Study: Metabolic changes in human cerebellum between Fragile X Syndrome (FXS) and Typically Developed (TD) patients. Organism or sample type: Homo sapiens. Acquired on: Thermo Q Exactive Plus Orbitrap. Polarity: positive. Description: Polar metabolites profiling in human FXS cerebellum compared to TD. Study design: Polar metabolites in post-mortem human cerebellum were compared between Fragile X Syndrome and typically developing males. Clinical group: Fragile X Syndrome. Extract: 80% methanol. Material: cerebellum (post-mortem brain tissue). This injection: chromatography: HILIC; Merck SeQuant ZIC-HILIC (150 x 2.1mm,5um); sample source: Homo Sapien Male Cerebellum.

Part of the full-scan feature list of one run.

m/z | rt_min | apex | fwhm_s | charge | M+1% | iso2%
401.247 | 6.37 | 2.2e4 | 20 | - | - | -
194.048 | 6.40 | 3.3e4 | 22 | - | - | -
140.996 | 6.40 | 2.1e4 | 10 | - | - | -
300.906 | 6.40 | 1.8e4 | 15 | - | - | -
212.117 | 6.40 | 1.7e4 | 7 | - | - | -
402.357 | 6.42 | 2.4e4 | 60 | - | - | -
175.023 | 6.42 | 2.2e4 | 7 | - | - | -
276.204 | 6.42 | 1.6e4 | 12 | - | - | -
160.097 | 6.44 | 6.2e4 | 56 | - | - | -
150.091 | 6.44 | 3.0e4 | 63 | - | - | -
753.517 | 6.44 | 2.8e4 | 56 | - | - | -
302.196 | 6.44 | 2.1e4 | 12 | - | - | -
229.236 | 6.44 | 2.1e4 | 6 | - | - | -
180.138 | 6.44 | 2.1e4 | 15 | - | - | -
258.170 | 6.44 | 2.0e4 | 23 | - | - | -
187.122 | 6.44 | 1.7e4 | 7 | - | - | -
244.079 | 6.47 | 2.7e4 | 16 | - | - | -
114.980 | 6.47 | 2.6e4 | 70 | - | - | -
437.345 | 6.47 | 2.6e4 | 13 | - | - | -
334.172 | 6.47 | 2.3e4 | 16 | - | - | -
100.040 | 6.47 | 1.6e4 | 9 | - | - | -
256.059 | 6.49 | 8.5e4 | 15 | - | - | -
212.105 | 6.49 | 8.4e4 | 26 | - | - | -
216.123 | 6.49 | 3.1e4 | 83 | - | - | -
294.227 | 6.49 | 2.7e4 | 26 | - | - | -
120.102 | 6.49 | 2.6e4 | 95 | - | - | -
300.195 | 6.49 | 2.0e4 | 31 | - | - | -
215.094 | 6.52 | 5.1e4 | 164 | - | - | -
156.042 | 6.52 | 3.2e4 | 22 | - | - | -
258.054 | 6.52 | 3.0e4 | 12 | - | - | -
445.165 | 6.52 | 2.4e4 | 15 | - | - | -
215.139 | 6.52 | 2.3e4 | 7 | - | - | -
198.185 | 6.52 | 2.2e4 | 18 | - | - | -
73.077 | 6.52 | 1.8e4 | 12 | - | - | -
234.185 | 6.54 | 3.2e4 | 130 | - | - | -
255.025 | 6.54 | 2.8e4 | 10 | - | - | -
124.041 | 6.54 | 2.5e4 | 26 | - | - | -
87.045 | 6.54 | 2.1e4 | 23 | - | - | -
133.064 | 6.54 | 1.8e4 | 22 | - | - | -
212.109 | 6.57 | 3.8e4 | 26 | - | - | -
134.081 | 6.57 | 3.6e4 | 16 | - | - | -
255.195 | 6.57 | 2.3e4 | 28 | - | - | -
322.055 | 6.59 | 6.6e4 | 15 | - | - | -
308.279 | 6.59 | 2.2e4 | 40 | - | - | -
81.070 | 6.59 | 1.7e4 | 16 | - | - | -
74.095 | 6.62 | 6.3e4 | 34 | - | - | -
122.077 | 6.62 | 4.5e4 | 88 | - | - | -
217.118 | 6.62 | 4.4e4 | 23 | - | - | -
122.078 | 6.62 | 2.5e4 | 18 | - | - | -
164.136 | 6.62 | 2.3e4 | 78 | - | - | -
418.379 | 6.62 | 2.3e4 | 64 | - | - | -
200.018 | 6.62 | 2.0e4 | 20 | - | - | -
141.091 | 6.62 | 2.0e4 | 28 | - | - | -
124.087 | 6.64 | 4.5e4 | 95 | - | - | -
188.092 | 6.64 | 2.7e4 | 105 | - | - | -
150.007 | 6.64 | 2.1e4 | 15 | - | - | -
246.108 | 6.64 | 1.9e4 | 9 | - | - | -
140.996 | 6.64 | 1.6e4 | 7 | - | - | -
310.176 | 6.66 | 3.8e4 | 22 | - | - | -
105.074 | 6.66 | 3.7e4 | 92 | - | - | -
125.082 | 6.66 | 3.6e4 | 155 | - | - | -
121.040 | 6.66 | 2.0e4 | 13 | - | - | -
181.059 | 6.66 | 1.7e4 | 12 | - | - | -
212.081 | 6.69 | 4.6e4 | 41 | - | - | -
106.053 | 6.69 | 2.1e4 | 25 | - | - | -
88.079 | 6.71 | 4.9e4 | 9 | - | - | -
127.073 | 6.71 | 2.7e4 | 48 | - | - | -
199.996 | 6.71 | 2.7e4 | 72 | - | - | -
533.387 | 6.71 | 2.0e4 | 10 | - | - | -
157.097 | 6.74 | 8.6e4 | 13 | - | - | -
122.085 | 6.74 | 2.9e4 | 31 | - | - | -
176.128 | 6.74 | 2.6e4 | 12 | - | - | -
168.102 | 6.74 | 2.3e4 | 22 | - | - | -
84.064 | 6.74 | 2.3e4 | 18 | - | - | -
256.263 | 6.74 | 2.3e4 | 67 | - | - | -
212.105 | 6.76 | 7.5e4 | 19 | - | - | -
124.041 | 6.76 | 2.9e4 | 16 | - | - | -
160.034 | 6.76 | 2.8e4 | 10 | - | - | -
146.092 | 6.76 | 2.5e4 | 6 | - | - | -
227.164 | 6.76 | 2.0e4 | 13 | - | - | -
169.097 | 6.76 | 1.6e4 | 16 | - | - | -
146.165 | 6.79 | 8.1e4 | 73 | - | - | -
169.017 | 6.79 | 5.6e4 | 10 | - | - | -
254.043 | 6.79 | 5.3e4 | 10 | - | - | -
253.009 | 6.79 | 2.8e4 | 6 | - | - | -
229.235 | 6.79 | 2.7e4 | 19 | - | - | -
536.165 | 6.79 | 2.6e4 | 37 | - | - | -
87.056 | 6.79 | 2.5e4 | 82 | - | - | -
215.139 | 6.79 | 2.4e4 | 10 | - | - | -
192.138 | 6.79 | 2.3e4 | 25 | - | - | -
155.047 | 6.79 | 2.3e4 | 35 | - | - | -
172.156 | 6.79 | 2.2e4 | 12 | - | - | -
126.991 | 6.79 | 2.0e4 | 19 | - | - | -
116.112 | 6.81 | 3.2e4 | 9 | - | - | -
236.073 | 6.81 | 3.1e4 | 123 | - | - | -
160.181 | 6.81 | 2.5e4 | 35 | - | - | -
116.061 | 6.81 | 2.4e4 | 10 | - | - | -
145.170 | 6.81 | 2.3e4 | 23 | - | - | -
124.076 | 6.81 | 2.3e4 | 44 | - | - | -
154.123 | 6.81 | 2.2e4 | 16 | - | - | -
189.123 | 6.83 | 7.6e4 | 15 | - | - | -
203.139 | 6.83 | 6.0e4 | 12 | - | - | -
163.053 | 6.83 | 5.8e4 | 44 | - | - | -
186.149 | 6.83 | 3.2e4 | 100 | - | - | -
445.164 | 6.83 | 2.8e4 | 26 | - | - | -
116.058 | 6.83 | 2.6e4 | 12 | - | - | -
149.096 | 6.83 | 2.6e4 | 47 | - | - | -
152.107 | 6.83 | 2.5e4 | 121 | - | - | -
336.311 | 6.83 | 2.4e4 | 7 | - | - | -
198.089 | 6.83 | 2.3e4 | 7 | - | - | -
147.044 | 6.86 | 8.5e4 | 10 | - | - | -
119.049 | 6.86 | 8.4e4 | 12 | - | - | -
91.055 | 6.86 | 8.0e4 | 19 | - | - | -
116.084 | 6.86 | 4.3e4 | 10 | - | - | -
95.050 | 6.86 | 3.3e4 | 15 | - | - | -
242.175 | 6.86 | 3.1e4 | 206 | - | - | -
87.045 | 6.86 | 2.9e4 | 20 | - | - | -
279.027 | 6.86 | 2.4e4 | 7 | - | - | -
123.079 | 6.86 | 2.4e4 | 54 | - | - | -
174.112 | 6.86 | 2.4e4 | 25 | - | - | -
121.065 | 6.86 | 2.2e4 | 10 | - | - | -
262.073 | 6.86 | 1.7e4 | 16 | - | - | -
685.203 | 6.86 | 1.7e4 | 15 | - | - | -
209.069 | 6.86 | 1.6e4 | 7 | - | - | -
226.045 | 6.88 | 5.3e4 | 12 | - | - | -
206.102 | 6.88 | 5.0e4 | 13 | - | - | -
320.054 | 6.88 | 3.7e4 | 10 | - | - | -
122.086 | 6.88 | 3.5e4 | 38 | - | - | -
107.049 | 6.88 | 2.3e4 | 41 | - | - | -
171.157 | 6.88 | 2.3e4 | 7 | - | - | -
150.007 | 6.88 | 1.8e4 | 6 | - | - | -
212.110 | 6.91 | 3.1e4 | 26 | - | - | -
89.073 | 6.91 | 2.4e4 | 79 | - | - | -
175.058 | 6.91 | 2.1e4 | 7 | - | - | -
242.158 | 6.91 | 2.1e4 | 7 | - | - | -
319.113 | 6.93 | 3.3e4 | 13 | - | - | -
114.055 | 6.93 | 2.5e4 | 19 | - | - | -
796.540 | 6.93 | 1.9e4 | 47 | - | - | -
140.996 | 6.93 | 1.8e4 | 10 | - | - | -
180.138 | 6.93 | 1.7e4 | 15 | - | - | -
162.907 | 6.96 | 6.2e4 | 151 | - | - | -
112.100 | 6.96 | 2.4e4 | 26 | - | - | -
231.909 | 6.96 | 2.0e4 | 13 | - | - | -
181.060 | 6.96 | 1.7e4 | 7 | - | - | -
212.087 | 6.98 | 9.2e4 | 42 | - | - | -
153.041 | 6.98 | 4.2e4 | 10 | - | - | -
330.141 | 6.98 | 3.4e4 | 10 | - | - | -
290.160 | 6.98 | 2.4e4 | 13 | - | - | -
533.442 | 6.98 | 1.9e4 | 20 | - | - | -
83.050 | 6.98 | 1.9e4 | 15 | - | - | -
134.081 | 7.01 | 9.1e4 | 16 | - | - | -
229.155 | 7.01 | 5.5e4 | 12 | - | - | -
285.083 | 7.01 | 5.1e4 | 12 | - | - | -
78.956 | 7.01 | 3.6e4 | 113 | - | - | -
212.033 | 7.01 | 3.2e4 | 35 | - | - | -
132.150 | 7.01 | 1.9e4 | 15 | - | - | -
209.154 | 7.01 | 1.9e4 | 12 | - | - | -
115.095 | 7.01 | 1.9e4 | 10 | - | - | -
132.089 | 7.01 | 1.8e4 | 10 | - | - | -
276.144 | 7.03 | 7.5e4 | 13 | - | - | -
161.092 | 7.03 | 3.4e4 | 13 | - | - | -
158.991 | 7.03 | 2.6e4 | 12 | - | - | -
424.363 | 7.03 | 2.6e4 | 9 | - | - | -
230.175 | 7.03 | 2.4e4 | 86 | - | - | -
141.091 | 7.03 | 2.4e4 | 7 | - | - | -
759.221 | 7.03 | 2.2e4 | 32 | - | - | -
153.102 | 7.03 | 2.1e4 | 57 | - | - | -
201.123 | 7.03 | 2.1e4 | 28 | - | - | -
231.978 | 7.03 | 2.1e4 | 23 | - | - | -
181.122 | 7.03 | 2.0e4 | 34 | - | - | -
143.040 | 7.03 | 2.0e4 | 9 | - | - | -
373.994 | 7.03 | 1.9e4 | 22 | - | - | -
252.144 | 7.05 | 4.1e4 | 91 | - | - | -
219.027 | 7.05 | 3.3e4 | 101 | - | - | -
198.185 | 7.05 | 2.1e4 | 32 | - | - | -
121.040 | 7.05 | 1.7e4 | 19 | - | - | -
115.954 | 7.08 | 5.6e4 | 184 | - | - | -
308.007 | 7.08 | 3.6e4 | 57 | - | - | -
219.174 | 7.08 | 2.7e4 | 80 | - | - | -
226.180 | 7.08 | 2.5e4 | 20 | - | - | -
214.180 | 7.08 | 2.5e4 | 37 | - | - | -
168.102 | 7.08 | 2.4e4 | 18 | - | - | -
168.123 | 7.08 | 1.9e4 | 22 | - | - | -
256.059 | 7.08 | 1.8e4 | 10 | - | - | -
224.881 | 7.10 | 3.1e4 | 29 | - | - | -
190.144 | 7.10 | 2.7e4 | 9 | - | - | -
166.975 | 7.10 | 2.7e4 | 32 | - | - | -
753.517 | 7.10 | 2.6e4 | 37 | - | - | -
129.139 | 7.10 | 2.4e4 | 19 | - | - | -
144.066 | 7.10 | 2.3e4 | 26 | - | - | -
172.156 | 7.10 | 1.6e4 | 10 | - | - | -
162.105 | 7.13 | 9.2e4 | 9 | - | - | -
187.108 | 7.13 | 2.9e4 | 13 | - | - | -
73.077 | 7.13 | 2.3e4 | 37 | - | - | -
185.165 | 7.13 | 2.1e4 | 22 | - | - | -
251.200 | 7.13 | 1.7e4 | 15 | - | - | -
217.154 | 7.15 | 4.4e4 | 12 | - | - | -
160.181 | 7.15 | 2.4e4 | 54 | - | - | -
371.113 | 7.15 | 2.4e4 | 7 | - | - | -
203.971 | 7.15 | 1.7e4 | 18 | - | - | -
180.902 | 7.18 | 2.6e4 | 25 | - | - | -
198.149 | 7.18 | 2.3e4 | 19 | - | - | -
184.889 | 7.20 | 3.6e4 | 41 | - | - | -
183.102 | 7.20 | 2.8e4 | 25 | - | - | -
258.911 | 7.20 | 2.3e4 | 29 | - | - | -
255.195 | 7.20 | 2.3e4 | 15 | - | - | -
380.337 | 7.20 | 2.2e4 | 7 | - | - | -
213.148 | 7.20 | 2.0e4 | 20 | - | - | -
250.927 | 7.23 | 4.6e4 | 34 | - | - | -
160.901 | 7.23 | 4.5e4 | 81 | - | - | -
220.894 | 7.23 | 2.6e4 | 26 | - | - | -
97.040 | 7.23 | 2.5e4 | 25 | - | - | -
84.064 | 7.23 | 2.3e4 | 12 | - | - | -
123.078 | 7.23 | 2.1e4 | 12 | - | - | -
124.059 | 7.23 | 1.8e4 | 13 | - | - | -
278.898 | 7.25 | 4.0e4 | 70 | - | - | -
144.102 | 7.25 | 3.4e4 | 67 | - | - | -
300.906 | 7.25 | 2.8e4 | 35 | - | - | -
107.967 | 7.25 | 2.7e4 | 47 | - | - | -
150.113 | 7.25 | 2.6e4 | 51 | - | - | -
160.116 | 7.25 | 2.0e4 | 18 | - | - | -
137.946 | 7.27 | 4.1e4 | 41 | - | - | -
180.102 | 7.27 | 3.8e4 | 75 | - | - | -
224.958 | 7.27 | 3.7e4 | 15 | - | - | -
175.108 | 7.27 | 3.0e4 | 10 | - | - | -
154.923 | 7.27 | 2.7e4 | 28 | - | - | -
132.089 | 7.27 | 2.5e4 | 23 | - | - | -
107.049 | 7.27 | 2.5e4 | 12 | - | - | -
244.129 | 7.27 | 2.4e4 | 13 | - | - | -
187.096 | 7.27 | 2.2e4 | 10 | - | - | -
150.091 | 7.27 | 2.1e4 | 23 | - | - | -
138.091 | 7.27 | 2.0e4 | 23 | - | - | -
132.991 | 7.27 | 1.9e4 | 20 | - | - | -
200.013 | 7.30 | 7.5e4 | 129 | - | - | -
154.913 | 7.30 | 4.5e4 | 64 | - | - | -
166.053 | 7.30 | 4.3e4 | 12 | - | - | -
200.863 | 7.30 | 2.7e4 | 35 | - | - | -
113.103 | 7.30 | 2.5e4 | 31 | - | - | -
155.047 | 7.30 | 2.0e4 | 7 | - | - | -
82.014 | 7.30 | 1.9e4 | 12 | - | - | -
437.345 | 7.30 | 1.8e4 | 15 | - | - | -
122.086 | 7.32 | 3.0e4 | 18 | - | - | -
136.912 | 7.32 | 2.3e4 | 26 | - | - | -
202.144 | 7.32 | 2.2e4 | 9 | - | - | -
257.914 | 7.32 | 2.0e4 | 10 | - | - | -
184.170 | 7.32 | 1.9e4 | 12 | - | - | -
256.916 | 7.35 | 5.0e4 | 61 | - | - | -
88.073 | 7.35 | 4.3e4 | 53 | - | - | -
217.993 | 7.35 | 2.8e4 | 34 | - | - | -
141.102 | 7.35 | 2.8e4 | 50 | - | - | -
230.911 | 7.35 | 2.4e4 | 41 | - | - | -
226.994 | 7.35 | 2.2e4 | 22 | - | - | -
195.088 | 7.35 | 2.0e4 | 12 | - | - | -
258.206 | 7.35 | 1.9e4 | 16 | - | - | -
139.075 | 7.35 | 1.8e4 | 18 | - | - | -
128.082 | 7.35 | 1.8e4 | 28 | - | - | -
186.160 | 7.37 | 3.8e4 | 72 | - | - | -
168.123 | 7.37 | 2.1e4 | 12 | - | - | -
424.363 | 7.37 | 2.0e4 | 15 | - | - | -
129.139 | 7.40 | 3.4e4 | 7 | - | - | -
256.263 | 7.40 | 3.0e4 | 47 | - | - | -
166.123 | 7.40 | 2.6e4 | 67 | - | - | -
192.138 | 7.40 | 2.3e4 | 9 | - | - | -
178.881 | 7.40 | 1.6e4 | 16 | - | - | -
207.018 | 7.40 | 1.6e4 | 10 | - | - | -
269.039 | 7.42 | 5.6e4 | 10 | - | - | -
258.170 | 7.42 | 2.7e4 | 47 | - | - | -
203.102 | 7.42 | 2.1e4 | 15 | - | - | -
181.060 | 7.42 | 2.1e4 | 19 | - | - | -
97.085 | 7.42 | 1.9e4 | 45 | - | - | -
222.111 | 7.42 | 1.7e4 | 12 | - | - | -
183.160 | 7.44 | 5.6e4 | 59 | - | - | -
172.112 | 7.44 | 2.9e4 | 135 | - | - | -
292.115 | 7.44 | 2.2e4 | 6 | - | - | -
156.984 | 7.44 | 1.8e4 | 10 | - | - | -
211.169 | 7.44 | 1.6e4 | 9 | - | - | -
134.081 | 7.47 | 4.5e4 | 22 | - | - | -
276.144 | 7.47 | 4.5e4 | 10 | - | - | -
666.131 | 7.47 | 3.7e4 | 7 | - | - | -
98.985 | 7.47 | 3.4e4 | 152 | - | - | -
254.069 | 7.47 | 3.0e4 | 10 | - | - | -
157.170 | 7.47 | 2.5e4 | 26 | - | - | -
166.064 | 7.47 | 2.2e4 | 37 | - | - | -
381.150 | 7.47 | 2.2e4 | 41 | - | - | -
139.087 | 7.47 | 2.0e4 | 15 | - | - | -
112.100 | 7.47 | 2.0e4 | 25 | - | - | -
171.142 | 7.47 | 1.9e4 | 23 | - | - | -
97.065 | 7.47 | 1.7e4 | 18 | - | - | -
174.124 | 7.47 | 1.6e4 | 12 | - | - | -
134.063 | 7.49 | 4.6e4 | 35 | - | - | -
231.134 | 7.49 | 3.3e4 | 206 | - | - | -
159.157 | 7.49 | 2.1e4 | 22 | - | - | -
294.227 | 7.49 | 2.0e4 | 31 | - | - | -
97.040 | 7.49 | 2.0e4 | 10 | - | - | -
156.158 | 7.49 | 1.8e4 | 19 | - | - | -
154.086 | 7.52 | 3.4e4 | 108 | - | - | -
178.949 | 7.52 | 3.3e4 | 10 | - | - | -
292.035 | 7.52 | 3.2e4 | 7 | - | - | -
79.042 | 7.52 | 2.9e4 | 132 | - | - | -
164.136 | 7.52 | 2.5e4 | 51 | - | - | -
229.235 | 7.52 | 2.5e4 | 18 | - | - | -
302.196 | 7.52 | 2.2e4 | 15 | - | - | -
126.128 | 7.52 | 2.2e4 | 60 | - | - | -
199.133 | 7.52 | 1.9e4 | 40 | - | - | -
217.979 | 7.54 | 7.6e4 | 13 | - | - | -
176.953 | 7.54 | 7.2e4 | 13 | - | - | -
175.955 | 7.54 | 5.0e4 | 12 | - | - | -
212.081 | 7.54 | 3.6e4 | 10 | - | - | -
197.154 | 7.54 | 2.2e4 | 26 | - | - | -
160.116 | 7.54 | 2.2e4 | 16 | - | - | -
209.154 | 7.54 | 2.1e4 | 20 | - | - | -
226.180 | 7.54 | 2.0e4 | 25 | - | - | -
177.952 | 7.54 | 1.9e4 | 6 | - | - | -
216.981 | 7.57 | 7.0e4 | 13 | - | - | -
80.948 | 7.57 | 4.8e4 | 10 | - | - | -
294.206 | 7.57 | 1.9e4 | 20 | - | - | -
122.097 | 7.57 | 1.7e4 | 12 | - | - | -
112.018 | 7.59 | 5.2e4 | 101 | - | - | -
153.091 | 7.59 | 2.5e4 | 35 | - | - | -
114.055 | 7.59 | 2.5e4 | 48 | - | - | -
214.180 | 7.59 | 2.5e4 | 35 | - | - | -
113.112 | 7.59 | 2.3e4 | 10 | - | - | -
216.159 | 7.59 | 2.0e4 | 13 | - | - | -
308.279 | 7.59 | 1.9e4 | 12 | - | - | -
154.123 | 7.59 | 1.7e4 | 18 | - | - | -
219.976 | 7.62 | 3.1e4 | 12 | - | - | -
149.096 | 7.62 | 2.2e4 | 32 | - | - | -
173.165 | 7.62 | 2.1e4 | 19 | - | - | -
181.122 | 7.62 | 2.0e4 | 18 | - | - | -
162.983 | 7.64 | 3.8e4 | 138 | - | - | -
212.081 | 7.64 | 3.8e4 | 15 | - | - | -
158.991 | 7.64 | 2.4e4 | 10 | - | - | -
100.040 | 7.64 | 2.4e4 | 38 | - | - | -
248.113 | 7.64 | 2.4e4 | 7 | - | - | -
156.007 | 7.66 | 3.3e4 | 85 | - | - | -
122.086 | 7.66 | 2.7e4 | 7 | - | - | -
164.107 | 7.66 | 2.7e4 | 78 | - | - | -
125.082 | 7.66 | 2.5e4 | 40 | - | - | -
227.164 | 7.66 | 2.4e4 | 23 | - | - | -
176.128 | 7.66 | 2.3e4 | 10 | - | - | -
141.051 | 7.66 | 2.2e4 | 7 | - | - | -
154.913 | 7.69 | 3.6e4 | 16 | - | - | -
309.041 | 7.69 | 3.4e4 | 16 | - | - | -
278.898 | 7.69 | 2.9e4 | 18 | - | - | -
200.863 | 7.69 | 2.6e4 | 15 | - | - | -
145.170 | 7.69 | 2.4e4 | 37 | - | - | -
128.143 | 7.69 | 2.4e4 | 38 | - | - | -
126.991 | 7.69 | 2.1e4 | 9 | - | - | -
201.160 | 7.69 | 2.0e4 | 18 | - | - | -
308.007 | 7.71 | 3.1e4 | 16 | - | - | -
300.906 | 7.71 | 2.7e4 | 10 | - | - | -
132.150 | 7.71 | 2.3e4 | 22 | - | - | -
166.975 | 7.71 | 2.0e4 | 10 | - | - | -
170.129 | 7.71 | 1.9e4 | 19 | - | - | -
124.087 | 7.74 | 3.9e4 | 16 | - | - | -
154.923 | 7.74 | 3.0e4 | 13 | - | - | -
224.958 | 7.74 | 2.9e4 | 15 | - | - | -
173.092 | 7.74 | 2.0e4 | 16 | - | - | -
418.379 | 7.74 | 1.7e4 | 31 | - | - | -
198.128 | 7.74 | 1.6e4 | 13 | - | - | -
222.962 | 7.76 | 6.5e4 | 16 | - | - | -
274.092 | 7.76 | 6.4e4 | 15 | - | - | -
184.889 | 7.76 | 3.5e4 | 15 | - | - | -
424.363 | 7.76 | 2.6e4 | 13 | - | - | -
136.912 | 7.76 | 2.5e4 | 9 | - | - | -
183.149 | 7.76 | 2.3e4 | 56 | - | - | -
150.091 | 7.76 | 2.2e4 | 25 | - | - | -
204.087 | 7.76 | 1.8e4 | 9 | - | - | -
125.038 | 7.79 | 5.8e4 | 51 | - | - | -
279.048 | 7.79 | 3.8e4 | 10 | - | - | -
161.092 | 7.79 | 3.3e4 | 9 | - | - | -
292.103 | 7.79 | 3.2e4 | 12 | - | - | -
140.082 | 7.79 | 3.1e4 | 161 | - | - | -
75.056 | 7.79 | 2.6e4 | 61 | - | - | -
129.139 | 7.79 | 2.2e4 | 12 | - | - | -
232.906 | 7.79 | 2.0e4 | 13 | - | - | -
116.962 | 7.81 | 7.0e4 | 88 | - | - | -
159.986 | 7.81 | 4.6e4 | 15 | - | - | -
332.095 | 7.81 | 4.3e4 | 10 | - | - | -
237.959 | 7.81 | 2.9e4 | 7 | - | - | -
208.133 | 7.81 | 2.9e4 | 28 | - | - | -
183.186 | 7.81 | 2.2e4 | 40 | - | - | -
96.064 | 7.81 | 2.2e4 | 7 | - | - | -
190.050 | 7.81 | 2.2e4 | 32 | - | - | -
215.158 | 7.84 | 6.6e4 | 184 | - | - | -
216.008 | 7.84 | 6.5e4 | 9 | - | - | -
252.048 | 7.84 | 3.7e4 | 15 | - | - | -
180.003 | 7.84 | 3.6e4 | 6 | - | - | -
304.175 | 7.84 | 2.9e4 | 66 | - | - | -
212.128 | 7.84 | 2.5e4 | 28 | - | - | -
107.049 | 7.84 | 2.2e4 | 23 | - | - | -
336.310 | 7.84 | 2.0e4 | 31 | - | - | -
74.100 | 7.86 | 6.8e4 | 9 | - | - | -
142.134 | 7.86 | 6.0e4 | 26 | - | - | -
172.986 | 7.86 | 4.1e4 | 7 | - | - | -
238.994 | 7.88 | 7.5e4 | 9 | - | - | -
98.097 | 8.17 | 8.9e4 | 23 | - | - | -
137.046 | 8.17 | 5.7e4 | 29 | - | - | -
340.153 | 8.20 | 6.9e4 | 6 | - | - | -
156.138 | 8.20 | 4.1e4 | 54 | - | - | -
